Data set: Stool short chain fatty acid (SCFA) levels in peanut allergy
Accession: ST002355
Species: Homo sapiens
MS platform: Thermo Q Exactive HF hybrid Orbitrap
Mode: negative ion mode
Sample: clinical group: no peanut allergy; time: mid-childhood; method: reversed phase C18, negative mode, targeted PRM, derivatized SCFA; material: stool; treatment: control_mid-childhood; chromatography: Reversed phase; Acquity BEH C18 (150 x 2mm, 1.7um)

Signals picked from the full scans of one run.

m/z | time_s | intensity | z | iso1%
160.9138 | 323 | 7.5e3 | - | -
238.8708 | 323 | 6.0e3 | - | -
216.9091 | 323 | 5.8e3 | - | -
159.8859 | 323 | 5.7e3 | - | -
433.8371 | 323 | 5.5e3 | - | -
265.0944 | 323 | 1.7e4 | - | -
187.0065 | 323 | 9.5e3 | - | -
250.9157 | 323 | 7.3e3 | - | -
237.9243 | 323 | 6.1e3 | - | -
157.8715 | 323 | 5.4e3 | - | -
286.9123 | 324 | 6.1e3 | - | -
168.9231 | 324 | 6.0e3 | - | -
364.8782 | 324 | 5.4e3 | - | -
283.0868 | 324 | 6.5e3 | - | -
226.9006 | 324 | 5.9e3 | - | -
228.9026 | 324 | 1.9e4 | - | -
219.9309 | 324 | 6.9e3 | - | -
255.9510 | 324 | 5.6e3 | - | -
208.9828 | 324 | 5.4e3 | - | -
161.0448 | 324 | 5.1e3 | - | -
189.0763 | 325 | 7.1e3 | - | -
242.8874 | 325 | 5.7e3 | - | -
239.8965 | 325 | 5.2e3 | - | -
199.8045 | 325 | 6.4e3 | - | -
255.0333 | 325 | 6.4e3 | - | -
198.8850 | 325 | 5.9e3 | - | -
191.9308 | 325 | 7.9e3 | - | -
292.8705 | 326 | 8.8e3 | - | -
157.8715 | 326 | 5.1e3 | - | -
223.0471 | 326 | 1.5e4 | - | -
345.9020 | 326 | 6.5e3 | - | -
226.1104 | 326 | 6.4e3 | - | -
225.0017 | 326 | 6.0e3 | - | -
242.8749 | 326 | 5.5e3 | - | -
335.8967 | 326 | 5.5e3 | - | -
199.0971 | 327 | 5.9e3 | - | -
388.8744 | 327 | 7.2e3 | - | -
236.9363 | 327 | 6.1e3 | - | -
160.9134 | 327 | 8.9e3 | - | -
172.9818 | 327 | 6.1e3 | - | -
410.8129 | 327 | 5.0e3 | - | -
168.9480 | 327 | 8.7e3 | - | -
231.8711 | 327 | 5.7e3 | - | -
207.9840 | 327 | 5.6e3 | - | -
356.9243 | 328 | 7.8e3 | - | -
362.9029 | 328 | 7.8e3 | - | -
355.8938 | 328 | 6.3e3 | - | -
244.9854 | 328 | 6.0e3 | - | -
199.0020 | 328 | 5.1e3 | - | -
225.0639 | 328 | 1.7e4 | - | -
207.0118 | 328 | 1.3e4 | - | -
314.9243 | 328 | 6.4e3 | - | -
174.9144 | 328 | 1.5e4 | - | -
175.0605 | 328 | 5.5e3 | - | -
159.8860 | 328 | 5.2e3 | - | -
202.9605 | 329 | 6.7e3 | - | -
163.0393 | 329 | 5.2e3 | - | -
193.9262 | 329 | 5.2e3 | - | -
152.0456 | 329 | 5.4e3 | - | -
168.9195 | 329 | 5.3e3 | - | -
338.0610 | 329 | 1.7e4 | - | -
354.0260 | 329 | 1.3e4 | - | -
436.9780 | 329 | 1.2e4 | - | -
282.0265 | 329 | 1.1e4 | - | -
324.9538 | 329 | 1.1e4 | - | -
180.9295 | 329 | 1.0e4 | - | -
322.0354 | 329 | 9.6e3 | - | -
236.7588 | 329 | 6.8e3 | - | -
227.0534 | 329 | 6.6e3 | - | -
321.9664 | 330 | 2.8e4 | - | -
225.0645 | 330 | 2.6e4 | - | -
360.0430 | 330 | 2.5e4 | - | -
368.9904 | 330 | 2.3e4 | - | -
235.9918 | 330 | 1.0e4 | - | -
162.9117 | 330 | 8.1e3 | - | -
391.8972 | 330 | 5.3e3 | - | -
322.0447 | 330 | 1.6e4 | - | -
323.9643 | 330 | 1.4e4 | - | -
312.9356 | 330 | 5.2e3 | - | -
226.1103 | 330 | 6.6e3 | - | -
373.9055 | 330 | 6.3e3 | - | -
269.9064 | 330 | 6.2e3 | - | -
225.0016 | 330 | 6.1e3 | - | -
384.8849 | 330 | 6.0e3 | - | -
187.0606 | 330 | 8.7e3 | - | -
173.0449 | 330 | 5.5e3 | - | -
360.1053 | 331 | 2.3e4 | - | -
174.9141 | 331 | 1.5e4 | - | -
356.9244 | 331 | 6.2e3 | - | -
364.8781 | 331 | 5.1e3 | - | -
235.8617 | 331 | 1.1e4 | - | -
179.9975 | 331 | 8.9e3 | - | -
206.0568 | 331 | 7.1e3 | - | -
286.9123 | 331 | 6.4e3 | - | -
160.9145 | 331 | 1.1e4 | - | -
201.9319 | 331 | 7.6e3 | - | -
219.9310 | 331 | 6.0e3 | - | -
236.9122 | 331 | 5.9e3 | - | -
164.0458 | 331 | 5.8e3 | - | -
182.9211 | 331 | 8.6e3 | - | -
257.1032 | 331 | 6.0e3 | - | -
200.1287 | 331 | 5.8e3 | - | -
202.9180 | 331 | 5.8e3 | - | -
153.9324 | 331 | 5.6e3 | - | -
166.9071 | 331 | 5.4e3 | - | -
355.8557 | 331 | 5.3e3 | - | -
398.8870 | 331 | 5.3e3 | - | -
199.0971 | 332 | 7.4e3 | - | -
387.8760 | 332 | 7.0e3 | - | -
220.9237 | 332 | 6.5e3 | - | -
365.8894 | 332 | 1.1e4 | - | -
191.9298 | 332 | 9.2e3 | - | -
168.9477 | 332 | 8.2e3 | - | -
389.8919 | 332 | 6.8e3 | - | -
236.9362 | 332 | 6.3e3 | - | -
244.8975 | 332 | 6.0e3 | - | -
174.9965 | 332 | 1.6e4 | - | -
279.9380 | 332 | 8.6e3 | - | -
207.9842 | 332 | 5.8e3 | - | -
304.9066 | 332 | 5.3e3 | - | -
181.0378 | 333 | 1.4e4 | - | -
180.9294 | 333 | 1.0e4 | - | -
201.0764 | 333 | 9.5e3 | - | -
296.9477 | 333 | 5.8e3 | - | -
377.8579 | 333 | 5.8e3 | - | -
248.0289 | 333 | 2.6e4 | - | -
224.8827 | 333 | 8.5e3 | - | -
200.9190 | 333 | 6.5e3 | - | -
164.0345 | 333 | 6.3e3 | - | -
314.9355 | 333 | 5.2e3 | - | -
273.0983 | 333 | 8.3e3 | - | -
352.1266 | 333 | 7.3e3 | - | -
295.9055 | 333 | 6.2e3 | - | -
269.0492 | 333 | 5.8e3 | - | -
358.8613 | 333 | 5.5e3 | - | -
284.8864 | 333 | 5.1e3 | - | -
277.9401 | 333 | 1.5e4 | - | -
280.9273 | 333 | 1.0e4 | - | -
216.0130 | 333 | 7.4e3 | - | -
178.0252 | 333 | 7.3e3 | - | -
359.8529 | 333 | 5.7e3 | - | -
218.0149 | 334 | 1.5e4 | - | -
174.9140 | 334 | 1.5e4 | - | -
235.8614 | 334 | 1.1e4 | - | -
268.9209 | 334 | 6.8e3 | - | -
176.9000 | 334 | 5.9e3 | - | -
272.8900 | 334 | 5.9e3 | - | -
207.8776 | 334 | 5.9e3 | - | -
367.9068 | 334 | 5.5e3 | - | -
341.9059 | 334 | 5.5e3 | - | -
180.8122 | 334 | 7.6e3 | - | -
231.0873 | 334 | 6.2e3 | - | -
244.0404 | 334 | 5.4e3 | - | -
186.1130 | 335 | 7.4e3 | - | -
325.9066 | 335 | 7.3e3 | - | -
388.8744 | 335 | 7.1e3 | - | -
219.8623 | 335 | 6.7e3 | - | -
237.9244 | 335 | 5.8e3 | - | -
267.9239 | 335 | 6.1e3 | - | -
196.8942 | 335 | 5.8e3 | - | -
377.8578 | 335 | 6.5e3 | - | -
294.0347 | 335 | 5.7e3 | - | -
214.0330 | 335 | 5.5e3 | - | -
238.0832 | 335 | 2.2e4 | - | -
226.9005 | 335 | 5.4e3 | - | -
163.0393 | 335 | 5.1e3 | - | -
314.0997 | 336 | 2.7e4 | - | -
350.0764 | 336 | 9.1e3 | - | -
161.0448 | 336 | 5.4e3 | - | -
360.1053 | 336 | 1.5e4 | - | -
182.9210 | 336 | 8.7e3 | - | -
257.1032 | 336 | 7.3e3 | - | -
250.9157 | 336 | 6.8e3 | - | -
242.8748 | 336 | 5.7e3 | - | -
320.0502 | 337 | 9.8e3 | - | -
155.0453 | 337 | 6.3e3 | - | -
189.0763 | 337 | 6.8e3 | - | -
243.9561 | 337 | 6.4e3 | - | -
198.8849 | 337 | 5.9e3 | - | -
283.9471 | 337 | 7.1e3 | - | -
203.8440 | 338 | 6.1e3 | - | -
180.8123 | 338 | 6.1e3 | - | -
390.8747 | 338 | 5.9e3 | - | -
375.1426 | 338 | 2.2e4 | - | -
190.0140 | 338 | 1.1e4 | - | -
181.0158 | 338 | 9.4e3 | - | -
171.9404 | 338 | 7.6e3 | - | -
170.8325 | 338 | 7.6e3 | - | -
222.9109 | 338 | 7.3e3 | - | -
201.9057 | 338 | 6.9e3 | - | -
263.8895 | 338 | 6.5e3 | - | -
202.9605 | 338 | 6.0e3 | - | -
259.8162 | 338 | 5.3e3 | - | -
166.9071 | 338 | 5.3e3 | - | -
392.1329 | 338 | 9.8e3 | - | -
168.9475 | 338 | 7.8e3 | - | -
246.9234 | 338 | 5.3e3 | - | -
342.8251 | 339 | 6.8e3 | - | -
172.8672 | 339 | 5.8e3 | - | -
216.9091 | 339 | 5.6e3 | - | -
364.8781 | 339 | 5.4e3 | - | -
166.9259 | 339 | 1.3e4 | - | -
216.0130 | 339 | 7.7e3 | - | -
182.9210 | 339 | 7.4e3 | - | -
346.1159 | 339 | 1.2e4 | - | -
154.0137 | 339 | 9.3e3 | - | -
266.9102 | 339 | 7.5e3 | - | -
438.8743 | 339 | 7.1e3 | - | -
267.9238 | 339 | 5.8e3 | - | -
384.8626 | 339 | 5.8e3 | - | -
164.0345 | 339 | 5.4e3 | - | -
231.0873 | 340 | 5.8e3 | - | -
243.0874 | 340 | 6.8e3 | - | -
175.0604 | 340 | 5.7e3 | - | -
227.0535 | 340 | 5.6e3 | - | -
174.9141 | 340 | 1.6e4 | - | -
235.8616 | 340 | 1.1e4 | - | -
172.9818 | 340 | 6.8e3 | - | -
273.0632 | 340 | 1.4e4 | - | -
288.9007 | 340 | 8.1e3 | - | -
179.0343 | 340 | 7.8e3 | - | -
239.0924 | 340 | 6.3e3 | - | -
319.9837 | 340 | 5.5e3 | - | -
211.0972 | 341 | 1.1e4 | - | -
309.8567 | 341 | 7.9e3 | - | -
324.0950 | 341 | 7.5e3 | - | -
176.9000 | 341 | 5.9e3 | - | -
216.9369 | 341 | 1.8e4 | - | -
226.8992 | 341 | 5.8e3 | - | -
359.8528 | 341 | 5.3e3 | - | -
225.0616 | 341 | 5.0e3 | - | -
442.8943 | 341 | 1.1e4 | - | -
217.1079 | 341 | 1.1e4 | - | -
411.8552 | 341 | 5.9e3 | - | -
244.9477 | 342 | 1.2e4 | - | -
245.1030 | 342 | 1.0e4 | - | -
383.8519 | 342 | 7.3e3 | - | -
271.0648 | 342 | 1.2e4 | - | -
274.9604 | 342 | 9.7e3 | - | -
244.9854 | 342 | 7.6e3 | - | -
179.9020 | 342 | 1.0e4 | - | -
282.9365 | 342 | 9.6e3 | - | -
284.9248 | 342 | 8.3e3 | - | -
181.9312 | 342 | 6.4e3 | - | -
153.9324 | 343 | 7.7e3 | - | -
178.8148 | 343 | 2.5e4 | - | -
187.0970 | 343 | 1.4e4 | - | -
180.8124 | 343 | 8.9e3 | - | -
342.9476 | 343 | 1.5e4 | - | -
296.8904 | 343 | 1.3e4 | - | -
215.0922 | 343 | 1.3e4 | - | -
296.9677 | 343 | 1.1e4 | - | -
390.9015 | 343 | 1.1e4 | - | -
288.9535 | 343 | 1.1e4 | - | -
162.9816 | 343 | 7.6e3 | - | -
410.9892 | 343 | 2.3e4 | - | -
333.9669 | 343 | 1.7e4 | - | -
336.1031 | 343 | 1.6e4 | - | -
187.9338 | 343 | 1.3e4 | - | -
436.8774 | 344 | 1.3e4 | - | -
393.9699 | 344 | 1.2e4 | - | -
283.0648 | 344 | 1.1e4 | - | -
311.9346 | 344 | 1.8e4 | - | -
315.0120 | 344 | 1.2e4 | - | -
415.9521 | 344 | 9.8e3 | - | -
371.9831 | 344 | 1.8e4 | - | -
401.9258 | 344 | 1.2e4 | - | -
180.9293 | 344 | 9.5e3 | - | -
288.9366 | 345 | 2.0e4 | - | -
174.9966 | 345 | 2.0e4 | - | -
197.8114 | 345 | 1.9e4 | - | -
236.0467 | 345 | 1.9e4 | - | -
305.9936 | 345 | 1.7e4 | - | -
178.0583 | 345 | 1.5e4 | - | -
197.4560 | 345 | 1.4e4 | - | -
450.0716 | 345 | 2.4e4 | - | -
399.9573 | 345 | 2.4e4 | - | -
258.0561 | 345 | 2.1e4 | - | -
448.0711 | 345 | 2.1e4 | - | -
340.0030 | 345 | 1.9e4 | - | -
179.0646 | 345 | 1.7e4 | - | -
324.1203 | 345 | 1.7e4 | - | -
288.9724 | 345 | 1.7e4 | - | -
322.9044 | 345 | 1.6e4 | - | -
235.9900 | 345 | 1.5e4 | - | -
333.0511 | 345 | 1.5e4 | - | -
235.1136 | 345 | 1.3e4 | - | -
154.0136 | 345 | 1.1e4 | - | -
338.0041 | 345 | 9.2e3 | - | -
273.0922 | 345 | 2.6e4 | - | -
372.9963 | 345 | 2.4e4 | - | -
150.0187 | 345 | 2.3e4 | - | -
155.8732 | 345 | 1.6e4 | - | -
228.9631 | 345 | 1.6e4 | - | -
292.9457 | 346 | 2.8e4 | - | -
297.0009 | 346 | 2.3e4 | - | -
234.0431 | 346 | 2.3e4 | - | -
329.1548 | 346 | 2.2e4 | - | -
246.9363 | 346 | 2.0e4 | - | -
156.9149 | 346 | 1.5e4 | - | -
316.8969 | 346 | 1.5e4 | - | -
174.9141 | 346 | 1.2e4 | - | -
181.0162 | 346 | 1.2e4 | - | -
169.0498 | 346 | 1.2e4 | - | -
477.9736 | 346 | 2.8e4 | - | -
432.1395 | 346 | 2.6e4 | - | -
297.9009 | 346 | 1.7e4 | - | -
298.9436 | 346 | 1.6e4 | - | -
181.0803 | 346 | 2.8e4 | - | -
151.0503 | 346 | 2.4e4 | - | -
227.9668 | 346 | 2.0e4 | - | -
407.9908 | 346 | 1.8e4 | - | -
296.9675 | 346 | 1.7e4 | - | -
274.9604 | 346 | 1.2e4 | - | -
456.0736 | 346 | 1.2e4 | - | -
161.0347 | 347 | 2.6e4 | - | -
196.3432 | 347 | 2.1e4 | - | -
390.0506 | 347 | 2.1e4 | - | -
305.0034 | 347 | 1.9e4 | - | -
248.8870 | 347 | 1.7e4 | - | -
216.9186 | 347 | 1.7e4 | - | -
291.9558 | 347 | 1.5e4 | - | -
213.0223 | 347 | 1.4e4 | - | -
315.1394 | 347 | 1.2e4 | - | -
224.9128 | 347 | 1.1e4 | - | -
190.8877 | 347 | 1.9e4 | - | -
191.9309 | 347 | 1.6e4 | - | -
356.9243 | 347 | 1.4e4 | - | -
178.0615 | 347 | 1.2e4 | - | -
166.9256 | 347 | 1.1e4 | - | -
228.9027 | 348 | 2.1e4 | - | -
245.1604 | 348 | 2.1e4 | - | -
419.9619 | 348 | 2.0e4 | - | -
331.0919 | 348 | 1.9e4 | - | -
383.0061 | 348 | 1.8e4 | - | -
292.0248 | 348 | 1.7e4 | - | -
460.0526 | 348 | 1.6e4 | - | -
430.1142 | 348 | 1.6e4 | - | -
417.9643 | 348 | 1.9e4 | - | -
311.9346 | 348 | 1.6e4 | - | -
180.9293 | 348 | 1.3e4 | - | -
235.9908 | 348 | 1.2e4 | - | -
237.8975 | 348 | 1.0e4 | - | -
325.9013 | 348 | 1.7e4 | - | -
277.8769 | 348 | 1.6e4 | - | -
174.0012 | 348 | 1.6e4 | - | -
311.0566 | 348 | 1.5e4 | - | -
273.9185 | 348 | 1.4e4 | - | -
402.8990 | 348 | 1.3e4 | - | -
192.0410 | 348 | 1.1e4 | - | -
179.0646 | 348 | 1.1e4 | - | -
396.8820 | 348 | 1.3e4 | - | -
244.8881 | 348 | 1.2e4 | - | -
271.0647 | 348 | 1.2e4 | - | -
315.8640 | 348 | 1.1e4 | - | -
317.8924 | 348 | 8.6e3 | - | -
343.8937 | 348 | 8.5e3 | - | -
220.0612 | 349 | 1.4e4 | - | -
320.8912 | 349 | 7.6e3 | - | -
204.9019 | 349 | 1.2e4 | - | -
225.9154 | 349 | 1.0e4 | - | -
277.0021 | 349 | 7.9e3 | - | -
174.9145 | 349 | 1.5e4 | - | -
156.8945 | 349 | 1.4e4 | - | -
249.9048 | 349 | 1.1e4 | - | -
221.9026 | 349 | 9.9e3 | - | -
222.9108 | 349 | 7.7e3 | - | -
463.8962 | 349 | 7.2e3 | - | -
233.9466 | 349 | 1.7e4 | - | -
210.9495 | 349 | 1.2e4 | - | -
235.8614 | 349 | 1.1e4 | - | -
216.9282 | 349 | 8.6e3 | - | -
437.1478 | 349 | 7.1e3 | - | -
301.9184 | 350 | 1.7e4 | - | -
234.7613 | 350 | 1.6e4 | - | -
362.9028 | 350 | 8.6e3 | - | -
324.8588 | 350 | 7.6e3 | - | -
464.8787 | 350 | 6.0e3 | - | -
447.1766 | 350 | 1.5e4 | - | -
286.9700 | 350 | 1.1e4 | - | -
222.9059 | 350 | 1.0e4 | - | -
154.9456 | 350 | 9.0e3 | - | -
364.8779 | 350 | 8.8e3 | - | -
189.0763 | 350 | 8.7e3 | - | -
305.9178 | 350 | 8.5e3 | - | -
294.9430 | 350 | 7.8e3 | - | -
187.8882 | 350 | 7.6e3 | - | -
291.8652 | 350 | 7.2e3 | - | -
438.8743 | 350 | 6.9e3 | - | -
216.9369 | 350 | 1.8e4 | - | -
180.9229 | 350 | 1.5e4 | - | -
182.8960 | 350 | 1.3e4 | - | -
325.8623 | 350 | 9.9e3 | - | -
379.9222 | 350 | 7.7e3 | - | -
243.0874 | 350 | 7.2e3 | - | -
306.0677 | 350 | 5.9e3 | - | -
309.8797 | 351 | 2.1e4 | - | -
174.9973 | 351 | 1.5e4 | - | -
250.9156 | 351 | 8.2e3 | - | -
273.0982 | 351 | 8.0e3 | - | -
